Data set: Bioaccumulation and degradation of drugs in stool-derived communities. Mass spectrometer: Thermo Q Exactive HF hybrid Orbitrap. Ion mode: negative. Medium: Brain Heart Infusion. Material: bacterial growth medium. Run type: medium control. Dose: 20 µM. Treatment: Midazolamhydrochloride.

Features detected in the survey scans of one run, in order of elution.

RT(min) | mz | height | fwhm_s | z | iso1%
1.79 | 369.141 | 1.3e5 | 2 | - | -
1.80 | 87.008 | 6.7e5 | 8 | - | -
1.80 | 75.008 | 5.5e5 | 2 | - | -
1.80 | 356.121 | 4.9e5 | 5 | - | -
1.80 | 162.042 | 4.0e5 | 3 | - | -
1.80 | 333.094 | 1.4e5 | 3 | - | -
1.80 | 338.110 | 1.9e5 | 3 | - | -
1.81 | 165.078 | 6.8e5 | 3 | 1 | 11
1.81 | 294.028 | 2.6e5 | 3 | - | -
1.81 | 204.051 | 2.1e5 | 3 | - | -
1.81 | 188.933 | 1.6e5 | 9 | - | -
1.81 | 211.083 | 1.5e5 | 3 | - | -
1.82 | 186.113 | 1.0e6 | 5 | 1 | 10
1.82 | 250.057 | 2.8e5 | 3 | - | -
1.82 | 102.948 | 2.3e5 | 8 | - | -
1.82 | 114.019 | 2.0e5 | 4 | - | -
1.82 | 262.091 | 1.6e5 | 3 | - | -
1.82 | 342.106 | 1.1e6 | 4 | 1 | 14
1.82 | 350.143 | 2.5e5 | 3 | - | -
1.82 | 309.101 | 2.4e5 | 3 | - | -
1.82 | 282.156 | 1.8e5 | 3 | - | -
1.83 | 143.045 | 1.0e6 | 4 | 1 | 7
1.83 | 224.114 | 3.3e5 | 3 | - | -
1.83 | 212.104 | 1.5e5 | 5 | - | -
1.83 | 280.068 | 1.3e5 | 3 | - | -
1.84 | 146.938 | 1.2e6 | 25 | - | -
1.84 | 241.083 | 5.6e5 | 4 | 1 | 11
1.84 | 245.078 | 5.3e5 | 3 | 1 | 10
1.84 | 319.078 | 3.2e5 | 4 | - | -
1.84 | 169.061 | 1.9e5 | 3 | - | -
1.85 | 184.061 | 7.3e5 | 3 | 1 | 9
1.85 | 426.244 | 2.1e5 | 9 | - | -
1.85 | 298.055 | 1.3e5 | 3 | - | -
1.85 | 99.044 | 4.7e5 | 4 | - | -
1.85 | 313.114 | 3.8e5 | 4 | - | -
1.85 | 197.056 | 1.7e5 | 5 | - | -
1.85 | 174.933 | 1.7e5 | 5 | - | -
1.85 | 216.087 | 1.6e5 | 6 | - | -
1.86 | 745.358 | 7.1e5 | 4 | 1 | 54
1.86 | 261.088 | 2.3e5 | 4 | - | -
1.86 | 485.262 | 1.6e5 | 6 | - | -
1.86 | 323.098 | 1.5e5 | 3 | - | -
1.86 | 508.278 | 1.3e5 | 3 | - | -
1.87 | 113.035 | 1.1e6 | 2 | - | -
1.87 | 215.049 | 3.1e5 | 4 | - | -
1.87 | 245.114 | 2.3e5 | 5 | - | -
1.87 | 154.062 | 1.6e5 | 4 | - | -
1.87 | 101.024 | 7.5e5 | 12 | - | -
1.87 | 275.039 | 3.9e5 | 4 | - | -
1.87 | 209.104 | 2.3e5 | 4 | - | -
1.88 | 200.056 | 3.1e5 | 4 | - | -
1.88 | 229.065 | 1.3e5 | 3 | - | -
1.88 | 437.156 | 1.3e5 | 4 | - | -
1.89 | 338.172 | 1.5e6 | 7 | 1 | 20
1.89 | 600.250 | 1.3e6 | 9 | 1 | 39
1.89 | 191.001 | 1.0e6 | 4 | 1 | 8
1.89 | 229.119 | 4.5e5 | 10 | 1 | 12
1.89 | 411.225 | 1.9e5 | 3 | - | -
1.89 | 366.131 | 1.5e5 | 3 | - | -
1.89 | 263.058 | 1.4e5 | 9 | - | -
1.89 | 356.256 | 1.0e6 | 4 | - | -
1.89 | 124.062 | 8.0e5 | 3 | - | -
1.89 | 164.057 | 6.9e5 | 3 | - | -
1.89 | 389.097 | 4.6e5 | 4 | - | -
1.89 | 338.100 | 1.9e5 | 3 | - | -
1.90 | 209.049 | 4.4e5 | 3 | - | -
1.90 | 551.215 | 4.3e5 | 3 | 1 | 32
1.90 | 375.152 | 3.6e5 | 3 | - | -
1.90 | 519.210 | 3.2e5 | 3 | - | -
1.90 | 455.167 | 1.7e5 | 4 | - | -
1.90 | 566.226 | 1.3e5 | 2 | - | -
1.91 | 336.120 | 9.8e5 | 3 | 1 | 18
1.91 | 231.044 | 7.8e5 | 12 | 1 | 10
1.91 | 588.269 | 6.5e5 | 3 | 1 | 25
1.91 | 426.150 | 6.0e5 | 4 | - | -
1.91 | 518.226 | 4.7e5 | 3 | - | -
1.91 | 348.133 | 3.3e5 | 4 | 1 | 35
1.91 | 584.367 | 2.0e5 | 3 | 1 | 39
1.92 | 427.137 | 9.2e5 | 2 | 1 | 22
1.92 | 389.157 | 6.8e5 | 6 | 1 | 17
1.92 | 271.145 | 6.2e5 | 2 | - | -
1.92 | 175.024 | 4.5e5 | 9 | - | -
1.92 | 441.199 | 3.8e5 | 3 | - | -
1.92 | 566.284 | 3.2e5 | 4 | 1 | 21
1.92 | 357.259 | 2.7e5 | 3 | - | -
1.92 | 265.065 | 1.9e5 | 6 | - | -
1.92 | 370.198 | 1.9e5 | 3 | - | -
1.92 | 514.198 | 1.7e5 | 3 | - | -
1.92 | 214.021 | 1.7e5 | 3 | - | -
1.92 | 396.117 | 1.6e5 | 5 | - | -
1.92 | 303.120 | 1.5e5 | 6 | - | -
1.92 | 232.119 | 1.5e5 | 3 | - | -
1.92 | 590.226 | 1.5e5 | 3 | - | -
1.92 | 331.022 | 1.3e5 | 15 | - | -
1.92 | 265.019 | 1.1e6 | 3 | 1 | 8
1.92 | 116.071 | 9.9e5 | 14 | 1 | 7
1.92 | 361.162 | 8.3e5 | 6 | - | -
1.92 | 152.023 | 7.8e5 | 3 | - | -
1.92 | 132.056 | 3.7e5 | 3 | - | -
1.92 | 303.060 | 3.3e5 | 2 | - | -
